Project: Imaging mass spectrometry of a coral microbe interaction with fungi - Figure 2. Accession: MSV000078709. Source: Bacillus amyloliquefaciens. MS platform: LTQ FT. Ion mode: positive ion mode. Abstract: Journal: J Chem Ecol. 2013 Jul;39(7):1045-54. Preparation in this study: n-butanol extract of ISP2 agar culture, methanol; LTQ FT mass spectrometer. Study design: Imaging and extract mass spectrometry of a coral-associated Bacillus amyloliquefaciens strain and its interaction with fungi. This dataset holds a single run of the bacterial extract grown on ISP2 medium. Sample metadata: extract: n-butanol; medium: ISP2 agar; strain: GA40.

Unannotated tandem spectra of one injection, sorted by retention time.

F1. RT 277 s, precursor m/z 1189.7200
mz,intensity
1172.599,51
1171.683,100
1170.729,76
1169.967,53
1167.408,24
1160.724,54
1153.656,25
1145.717,40
1144.477,29
1118.046,31
1005.411,22
989.422,24
911.406,29
757.643,23

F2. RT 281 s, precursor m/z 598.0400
mz,intensity
581.464,17
580.335,100
579.361,42
554.398,38
553.270,18
538.457,13
524.309,18
485.410,28
484.447,13
478.345,29
477.244,16
467.302,14
451.475,20
374.255,15

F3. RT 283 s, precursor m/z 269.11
mz,intensity
251.120,20
223.092,9
155.048,19
137.069,100
135.993,66

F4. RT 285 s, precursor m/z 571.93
mz,intensity
555.249,17
554.337,100
553.325,46
540.397,15
536.328,16
528.364,56
527.345,15
510.273,28
498.336,25
459.274,18
458.371,14
452.309,17
410.306,15
385.289,13

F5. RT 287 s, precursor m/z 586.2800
mz,intensity
569.339,21
568.339,100
567.342,59
550.343,19
549.293,17
542.388,37
541.367,23
512.277,17
473.319,21
472.335,19
466.275,16
455.262,17
439.313,14
424.277,14

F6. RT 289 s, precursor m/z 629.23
mz,intensity
612.341,20
611.337,100
610.311,34
597.336,16
593.419,17
586.439,11
585.404,42
584.403,16
555.344,16
516.296,21
515.359,13
509.334,25
498.327,12
467.300,15

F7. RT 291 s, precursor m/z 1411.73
mz,intensity
1394.619,36
1393.673,82
1392.669,100
1382.950,62
1366.714,70
1364.970,31
1339.784,29
1325.593,29
1066.676,69
1052.620,30
1051.285,30
1042.580,36
1027.643,30
1013.626,47

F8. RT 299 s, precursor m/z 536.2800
mz,intensity
519.392,18
518.276,100
517.313,38
504.298,14
500.344,15
492.323,38
491.344,16
490.391,13
462.297,18
423.283,17
422.300,19
421.270,14
416.307,14
374.246,21

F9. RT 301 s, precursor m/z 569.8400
mz,intensity
553.402,16
552.310,100
551.344,80
526.363,37
525.363,29
524.361,14
496.286,14
495.318,17
457.286,19
456.319,23
449.257,15
438.299,15
408.333,16
407.290,14

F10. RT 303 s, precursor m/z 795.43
mz,intensity
785.653,20
780.662,16
778.328,35
777.393,87
776.508,100
772.514,22
759.370,16
751.411,27
750.383,30
737.969,19
681.541,20
675.456,23
674.422,20
632.388,16

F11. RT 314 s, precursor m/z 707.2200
mz,intensity
697.709,12
690.413,20
689.363,100
688.369,75
671.399,21
663.443,30
662.431,33
594.419,33
593.380,29
587.412,29
586.337,15
545.409,12
544.312,21
463.352,16

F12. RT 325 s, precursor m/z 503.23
mz,intensity
486.371,27
485.375,79
484.550,31
471.280,30
461.094,28
459.492,71
457.000,26
447.451,66
446.674,36
429.371,100
403.463,27
389.337,35
360.252,37
336.879,32

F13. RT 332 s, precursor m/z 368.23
mz,intensity
350.208,100
349.236,55
340.201,10
324.210,33
322.262,66
321.261,9
311.303,12
294.143,8
255.139,9
254.147,30
253.177,28
252.175,16
251.129,9
211.100,29

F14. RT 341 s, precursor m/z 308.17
mz,intensity
291.268,15
290.185,100
280.195,33
264.186,44
263.281,20
262.170,85
260.177,13
252.198,23
211.165,26
210.175,16
195.182,79
194.136,91
193.238,13
165.109,23

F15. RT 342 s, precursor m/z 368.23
mz,intensity
350.253,100
349.235,72
332.230,9
324.241,42
323.217,12
322.221,59
321.228,11
311.209,10
294.194,10
255.187,9
254.181,24
253.209,29
252.220,17
211.140,28

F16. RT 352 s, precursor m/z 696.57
mz,intensity
679.415,31
678.381,100
664.353,11
660.366,21
653.477,10
652.419,38
634.456,10
622.473,14
584.350,14
583.441,21
576.292,25
565.379,9
549.273,9
534.358,13

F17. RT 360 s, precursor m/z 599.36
mz,intensity
582.329,39
581.336,100
580.360,68
555.368,26
554.360,25
487.388,18
486.277,17
485.325,32
451.396,21
374.294,22
301.107,96
299.364,29
283.138,19
266.177,21

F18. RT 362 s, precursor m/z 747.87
mz,intensity
731.476,14
730.430,79
729.410,100
715.168,14
711.229,21
704.452,21
703.424,39
702.645,14
635.313,24
634.436,23
627.305,30
585.364,29
584.330,16
582.372,16

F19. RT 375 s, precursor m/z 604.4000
mz,intensity
587.346,35
586.330,100
585.327,39
572.511,16
568.278,13
561.359,24
560.377,39
559.442,22
530.336,22
492.357,19
491.331,14
490.282,15
484.287,16
473.242,15

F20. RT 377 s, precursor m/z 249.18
mz,intensity
234.130,33
231.996,22
231.158,48
222.126,20
221.110,100
220.096,26
207.032,21
206.141,11
205.087,18
203.183,19
193.158,28
150.025,11
136.044,19
134.947,14

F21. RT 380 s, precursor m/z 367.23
mz,intensity
349.201,100
348.226,14
331.169,10
323.226,10
322.218,9
321.258,11
320.324,7
311.268,10
293.197,6
254.167,8
253.199,18
252.224,15
226.192,6
211.218,8

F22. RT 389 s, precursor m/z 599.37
mz,intensity
582.466,60
581.392,100
580.378,79
563.308,25
554.385,36
501.359,22
487.285,34
485.516,37
451.324,21
435.251,21
374.198,37
301.146,100
299.254,39
283.174,24

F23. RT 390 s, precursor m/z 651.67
mz,intensity
635.429,24
634.375,100
633.427,90
632.721,24
616.361,16
615.404,31
608.359,43
607.428,24
606.583,18
578.410,16
539.358,27
538.421,26
537.427,23
532.269,14

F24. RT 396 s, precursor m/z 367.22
mz,intensity
349.220,100
348.367,17
331.170,11
323.219,8
322.240,8
321.211,10
320.260,7
311.188,8
293.205,6
254.144,8
253.155,16
252.167,11
226.129,5
211.116,8

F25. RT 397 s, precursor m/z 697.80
mz,intensity
681.419,29
680.381,90
679.352,100
661.407,22
654.514,37
653.540,43
652.720,22
585.298,27
584.257,46
578.381,18
577.318,22
551.469,20
550.409,21
535.478,19

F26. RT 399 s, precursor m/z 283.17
mz,intensity
265.104,57
239.067,18
237.101,66
227.158,23
213.137,7
211.130,10
209.106,7
197.095,8
195.173,7
186.104,12
181.043,10
169.022,100
151.073,7
123.082,9

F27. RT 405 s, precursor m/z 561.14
mz,intensity
544.303,12
543.292,100
542.322,34
529.298,13
525.316,14
517.333,30
516.354,14
515.375,11
499.350,9
487.352,19
447.349,11
441.317,11
430.253,11
399.298,12

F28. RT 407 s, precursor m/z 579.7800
mz,intensity
563.305,13
562.362,100
561.317,84
544.319,13
536.321,44
535.387,23
505.290,14
467.391,16
466.439,20
465.397,13
460.399,14
459.316,16
449.258,14
448.272,18

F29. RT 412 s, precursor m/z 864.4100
mz,intensity
855.734,23
854.954,40
850.686,99
849.922,100
849.203,20
846.551,75
845.539,50
842.761,55
841.831,72
832.324,23
828.840,24
807.760,80
793.826,56
726.252,30

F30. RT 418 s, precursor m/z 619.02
mz,intensity
601.353,100
600.305,77
587.334,12
583.294,23
575.416,33
574.535,31
573.457,13
545.320,17
506.355,15
505.301,16
499.421,18
488.387,13
487.285,12
438.225,13

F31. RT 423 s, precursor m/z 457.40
mz,intensity
440.242,8
439.258,46
421.233,8
413.282,13
412.332,14
398.299,100
383.254,9
380.315,27
343.199,10
342.224,7
337.234,7
326.172,7
245.131,8
158.112,6

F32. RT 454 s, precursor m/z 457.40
mz,intensity
440.283,7
439.238,47
438.468,7
421.154,7
413.292,12
412.353,12
398.308,100
383.220,8
380.300,28
343.235,9
337.221,5
326.187,7
245.213,7
158.061,6

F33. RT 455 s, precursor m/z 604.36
mz,intensity
587.369,66
586.349,100
585.372,39
572.295,21
561.417,53
560.365,43
559.389,24
531.365,20
530.369,23
511.303,19
492.355,32
490.305,21
458.264,16
441.266,17

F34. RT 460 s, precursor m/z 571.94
mz,intensity
555.305,13
554.340,100
553.272,48
540.343,15
528.356,44
527.397,19
516.343,13
510.331,24
498.320,27
497.323,14
459.382,18
458.387,16
410.255,17
407.297,14

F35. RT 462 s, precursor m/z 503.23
mz,intensity
486.336,18
485.347,100
484.339,17
475.391,12
471.328,13
459.329,31
457.330,12
447.268,18
429.282,22
389.271,12
388.257,10
372.164,10
341.262,10
245.183,33

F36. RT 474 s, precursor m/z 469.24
mz,intensity
452.301,58
451.251,100
450.278,68
441.350,31
425.279,25
424.289,30
423.317,16
412.299,18
395.247,22
394.282,18
355.251,15
321.232,16
245.102,93
211.110,37

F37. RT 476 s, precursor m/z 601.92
mz,intensity
584.309,100
583.322,55
570.298,16
566.372,23
565.314,21
558.383,36
557.435,29
528.304,18
489.373,21
488.332,14
482.300,13
471.265,13
440.366,15
439.257,15

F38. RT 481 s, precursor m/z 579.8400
mz,intensity
563.303,15
562.364,100
561.328,85
536.420,33
535.541,25
534.574,18
506.288,17
467.389,25
466.295,25
465.265,18
459.362,15
449.252,15
448.277,15
417.243,14

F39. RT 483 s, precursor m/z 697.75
mz,intensity
681.486,15
680.385,57
679.376,100
661.349,18
654.404,24
653.422,40
623.373,17
598.415,13
585.384,20
584.367,26
577.400,21
551.431,13
550.442,19
535.359,19

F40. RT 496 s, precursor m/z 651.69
mz,intensity
634.364,57
633.367,100
632.375,34
619.314,13
615.411,46
608.391,25
607.392,32
606.414,21
577.364,15
539.330,21
538.320,19
537.331,17
531.352,15
489.293,14

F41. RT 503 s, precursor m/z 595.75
mz,intensity
579.435,15
578.355,100
577.348,77
564.341,17
552.349,44
551.426,27
550.617,20
522.372,24
521.347,19
483.293,29
482.297,28
465.350,14
433.326,15
407.355,22

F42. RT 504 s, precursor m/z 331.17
mz,intensity
313.137,52
303.136,8
301.157,22
287.238,9
285.164,27
257.180,9
256.202,18
245.119,100
241.115,23
217.105,9
211.236,39
183.062,24
169.033,15
167.106,8

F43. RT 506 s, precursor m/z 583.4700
mz,intensity
566.323,59
565.359,100
564.552,39
547.391,26
540.343,27
539.465,34
538.564,31
509.330,24
485.377,35
471.320,28
470.306,19
469.372,21
463.412,34
421.267,40

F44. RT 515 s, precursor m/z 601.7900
mz,intensity
585.426,17
584.319,100
583.333,100
566.388,16
565.333,30
558.378,38
557.389,31
528.344,21
527.309,17
488.349,18
482.311,16
481.253,16
470.383,20
439.312,22

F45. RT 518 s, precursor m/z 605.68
mz,intensity
589.271,21
588.332,96
587.332,100
569.481,21
562.406,36
561.422,33
532.317,18
531.338,21
493.425,27
492.274,32
486.354,19
485.320,21
458.310,17
424.337,24

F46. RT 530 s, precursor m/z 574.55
mz,intensity
557.365,57
556.346,100
542.220,15
531.398,21
530.394,27
529.452,10
500.478,14
462.323,12
461.317,12
460.299,10
459.343,10
454.258,10
427.296,10
412.329,14

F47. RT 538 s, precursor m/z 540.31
mz,intensity
532.532,51
531.576,100
526.364,5
523.337,22
522.426,62
521.313,11
508.322,5
496.340,12
495.468,8
466.264,7
427.339,5
358.212,6
317.202,6
316.201,10

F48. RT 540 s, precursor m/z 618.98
mz,intensity
601.344,100
600.358,58
587.387,17
583.330,30
575.376,34
574.360,19
557.365,12
545.331,18
527.303,15
520.426,12
505.345,12
499.335,19
457.294,14
456.296,17

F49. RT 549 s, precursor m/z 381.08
mz,intensity
363.211,33
362.193,21
337.279,10
336.284,8
335.225,12
334.229,12
325.224,12
307.157,6
306.160,7
267.173,14
266.178,8
233.112,22
232.113,100
131.069,6

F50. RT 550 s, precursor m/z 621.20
mz,intensity
604.349,17
603.369,100
602.371,37
589.365,11
585.292,18
577.386,29
576.365,19
547.305,13
508.361,19
501.300,18
500.369,13
458.255,11
440.292,13
398.267,17

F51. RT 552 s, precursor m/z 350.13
mz,intensity
332.152,100
331.361,27
314.094,27
306.191,24
305.201,15
304.197,25
303.263,11
288.169,14
236.142,11
230.069,67
206.195,16
201.071,15
188.132,13
156.083,12

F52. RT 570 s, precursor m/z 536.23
mz,intensity
526.598,20
519.327,15
518.336,100
517.333,56
504.336,14
500.328,14
492.329,34
491.327,20
490.304,15
462.339,17
423.307,17
422.345,20
421.316,14
374.257,21

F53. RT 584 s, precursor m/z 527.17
mz,intensity
518.578,15
517.583,7
510.161,5
509.267,47
508.483,15
483.347,9
467.273,62
453.272,6
423.134,20
414.291,6
365.133,91
347.198,100

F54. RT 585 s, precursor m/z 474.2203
mz,intensity
458.258,17
457.274,100
456.251,99
442.244,15
431.299,34
430.266,40
429.274,20
428.326,22
418.263,15
401.289,21
400.263,24
361.227,20
343.186,16
327.204,24

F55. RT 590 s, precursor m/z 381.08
mz,intensity
363.226,32
362.234,21
337.226,9
336.277,7
335.226,11
334.286,13
325.242,17
307.240,5
306.184,8
293.183,5
267.194,14
266.219,11
233.127,22
232.070,100

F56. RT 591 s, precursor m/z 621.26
mz,intensity
604.350,26
603.348,100
602.368,38
585.328,19
577.396,26
576.394,19
508.329,21
507.330,14
501.347,14
490.283,12
459.374,11
440.267,16
398.316,16
396.385,14

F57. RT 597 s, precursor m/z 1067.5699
mz,intensity
1051.549,8
1050.542,38
1049.609,100
1048.739,91
1047.977,6
1040.605,9
1039.582,39
1038.648,97
1037.864,30
1036.564,40
1022.643,15
1021.624,15
1020.624,5
955.600,10
